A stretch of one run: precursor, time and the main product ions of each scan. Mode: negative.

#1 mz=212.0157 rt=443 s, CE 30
strong (>30%): 146.097 148.112
medium (5-30%): 92.049 136.043 141.000 156.011

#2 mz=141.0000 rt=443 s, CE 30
strong (>30%): 78.925 84.867 135.072

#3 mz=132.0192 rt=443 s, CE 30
strong (>30%): 77.013 91.029
medium (5-30%): 97.038

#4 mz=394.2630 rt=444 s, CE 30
strong (>30%): 146.542 220.727 225.870 265.993 310.584 373.794

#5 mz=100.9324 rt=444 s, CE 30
strong (>30%): 99.925 100.932

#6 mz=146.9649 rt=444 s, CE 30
strong (>30%): 147.054

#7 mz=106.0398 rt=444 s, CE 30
strong (>30%): 106.040
weak (<5%): 73.182 85.954

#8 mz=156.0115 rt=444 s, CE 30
strong (>30%): 92.049 156.012
weak (<5%): 78.972 79.980 127.100 129.045

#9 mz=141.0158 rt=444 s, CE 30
strong (>30%): 98.443 108.140

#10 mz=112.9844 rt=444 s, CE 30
strong (>30%): 87.093

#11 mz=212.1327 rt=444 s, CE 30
strong (>30%): 141.000 146.097 148.112
medium (5-30%): 92.049 136.043 156.011

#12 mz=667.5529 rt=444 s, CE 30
strong (>30%): 85.292 90.900 105.610 134.575 147.324 192.547 220.708 305.121

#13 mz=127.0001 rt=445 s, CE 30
strong (>30%): 76.441 118.434

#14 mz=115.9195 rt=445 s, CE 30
strong (>30%): 115.920
medium (5-30%): 89.013 99.924

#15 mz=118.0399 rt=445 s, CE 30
strong (>30%): 91.029 118.040
medium (5-30%): 100.924

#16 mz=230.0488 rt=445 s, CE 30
strong (>30%): 82.058 89.764 189.525 220.706 220.727

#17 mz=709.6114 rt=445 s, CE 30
strong (>30%): 649.622
medium (5-30%): 70.705 76.518 88.858 220.715 310.032

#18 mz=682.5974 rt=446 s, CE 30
strong (>30%): 109.992 203.040 302.154 304.264 545.454

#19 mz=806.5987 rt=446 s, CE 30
strong (>30%): 115.919 158.975
medium (5-30%): 100.932
weak (<5%): 99.925 116.927 628.526

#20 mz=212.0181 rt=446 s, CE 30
strong (>30%): 146.096 148.112
medium (5-30%): 92.049 136.043 141.000 156.012

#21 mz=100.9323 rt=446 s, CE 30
strong (>30%): 99.925 100.932

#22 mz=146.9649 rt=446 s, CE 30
strong (>30%): 70.435 92.316

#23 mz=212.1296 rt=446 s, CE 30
strong (>30%): 141.000 146.096 148.112
medium (5-30%): 92.049 136.043 156.012

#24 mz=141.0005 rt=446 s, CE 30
strong (>30%): 83.192 84.947 117.711

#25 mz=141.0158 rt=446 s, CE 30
strong (>30%): 94.730 114.009 136.200

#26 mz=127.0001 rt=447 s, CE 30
strong (>30%): 77.202 100.456

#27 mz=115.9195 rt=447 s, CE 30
strong (>30%): 115.920
medium (5-30%): 89.013 99.925

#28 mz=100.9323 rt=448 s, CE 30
strong (>30%): 100.932
weak (<5%): 83.930

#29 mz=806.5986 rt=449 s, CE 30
strong (>30%): 100.932 115.920 158.975
weak (<5%): 99.925 116.928

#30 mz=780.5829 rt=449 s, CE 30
strong (>30%): 100.932 115.919 158.975

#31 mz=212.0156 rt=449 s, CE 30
strong (>30%): 92.049 141.001 146.096 148.112
medium (5-30%): 134.027 136.043 156.011 212.016

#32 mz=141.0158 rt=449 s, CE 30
strong (>30%): 75.891 83.251 105.509 129.354 135.270

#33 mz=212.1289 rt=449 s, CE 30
strong (>30%): 146.097 148.112
medium (5-30%): 92.049 134.027 136.043 141.000 156.011

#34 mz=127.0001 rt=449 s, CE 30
strong (>30%): 70.918 80.611

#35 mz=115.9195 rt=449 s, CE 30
strong (>30%): 89.013 115.919
medium (5-30%): 99.924 112.867
weak (<5%): 70.047

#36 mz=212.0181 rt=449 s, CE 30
strong (>30%): 141.000 146.096 148.112
medium (5-30%): 92.049 136.043 156.012

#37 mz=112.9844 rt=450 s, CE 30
strong (>30%): 88.355

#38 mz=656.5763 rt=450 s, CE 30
strong (>30%): 83.442 139.523 209.061 210.984 211.667 319.025

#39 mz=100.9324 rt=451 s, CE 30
strong (>30%): 99.925 100.932
weak (<5%): 100.953

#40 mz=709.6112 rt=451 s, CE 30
strong (>30%): 649.626
medium (5-30%): 79.131 107.465 220.714 237.649 377.238 529.237

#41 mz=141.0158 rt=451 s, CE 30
strong (>30%): 102.438 111.623 141.019

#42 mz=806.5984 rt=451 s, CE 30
strong (>30%): 100.932 115.920 158.975
weak (<5%): 99.925 628.524

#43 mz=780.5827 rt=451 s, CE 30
strong (>30%): 100.932 115.920 158.975
weak (<5%): 99.925 116.927

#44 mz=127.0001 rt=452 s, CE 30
strong (>30%): 77.021

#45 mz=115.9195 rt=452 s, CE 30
strong (>30%): 89.013 115.920
medium (5-30%): 99.925

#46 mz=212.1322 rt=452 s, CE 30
strong (>30%): 92.049 146.096 148.112
medium (5-30%): 134.027 136.043 141.000 156.012 212.135

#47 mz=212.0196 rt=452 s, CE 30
strong (>30%): 146.097 148.112
medium (5-30%): 92.049 134.027 136.043 141.001 156.012

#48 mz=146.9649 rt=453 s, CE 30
strong (>30%): 80.751 82.753 84.065 107.002 136.683 139.262

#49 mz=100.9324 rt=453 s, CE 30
strong (>30%): 99.925 100.932

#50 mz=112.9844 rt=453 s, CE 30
strong (>30%): 108.720

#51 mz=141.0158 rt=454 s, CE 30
strong (>30%): 87.202 87.481 88.720 94.441 101.805 137.683 141.019

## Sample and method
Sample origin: Homo sapiens
MS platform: Thermo Q Exactive HF hybrid Orbitrap
Sample: time: 12 days; genotype: wild type; material: iPSC-derived cardiomyocytes; method: reversed phase C18, negative mode; treatment: fatty acid supplementation; mass range: lowmz
Study: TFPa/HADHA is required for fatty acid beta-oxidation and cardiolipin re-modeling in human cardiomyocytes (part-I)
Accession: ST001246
